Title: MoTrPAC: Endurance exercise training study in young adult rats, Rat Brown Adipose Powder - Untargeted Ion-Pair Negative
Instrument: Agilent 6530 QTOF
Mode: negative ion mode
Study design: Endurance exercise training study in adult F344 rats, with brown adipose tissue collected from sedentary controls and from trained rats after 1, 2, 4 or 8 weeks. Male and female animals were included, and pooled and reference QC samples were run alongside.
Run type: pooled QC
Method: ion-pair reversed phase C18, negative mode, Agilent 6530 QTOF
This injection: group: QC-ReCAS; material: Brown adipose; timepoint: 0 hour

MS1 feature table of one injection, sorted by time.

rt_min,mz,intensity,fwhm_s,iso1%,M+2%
15.77,496.230,3.3e3,5,-,-
15.77,802.597,2.9e3,5,65,-
15.77,384.313,2.8e3,5,-,-
15.77,769.430,2.6e3,6,-,-
15.77,965.529,2.6e3,23,-,-
15.77,511.160,2.5e3,6,-,-
15.77,493.256,2.3e3,4,-,-
15.77,499.204,2.0e3,4,-,-
15.78,852.612,6.0e3,4,79,-
15.78,667.359,3.7e3,6,-,-
15.78,409.264,2.0e3,5,-,-
15.80,1095.219,7.8e3,7,-,-
15.80,1180.195,5.3e3,7,-,-
15.80,1108.716,2.6e3,5,82,-
15.80,1193.692,2.0e3,5,73,-
15.80,464.311,2.0e3,6,-,-
15.80,390.312,2.0e3,4,-,-
15.80,763.403,1.9e3,4,-,-
15.82,349.236,8.7e3,5,29,-
15.82,771.444,3.7e3,7,39,-
15.82,790.597,3.0e3,5,61,-
15.82,495.300,2.5e3,55,-,-
15.82,434.215,1.9e3,5,-,-
15.83,352.243,3.4e3,8,-,-
15.83,449.144,2.1e3,4,-,-
15.83,472.248,1.8e3,8,-,-
15.85,548.344,2.5e3,5,-,-
15.85,596.354,2.5e3,7,-,-
15.85,844.500,1.9e3,19,51,-
15.87,566.382,4.2e3,7,34,-
15.87,602.352,1.9e3,5,-,-
15.87,698.424,1.8e3,8,-,-
15.88,610.373,6.3e3,8,46,-
15.88,317.249,6.0e3,5,28,-
15.88,701.401,4.6e3,6,42,-
15.88,578.350,2.1e3,10,55,-
15.88,824.294,2.0e3,5,-,-
15.88,695.351,1.9e3,7,56,-
15.90,1166.697,7.1e3,18,-,-
15.90,231.944,6.5e3,25,-,-
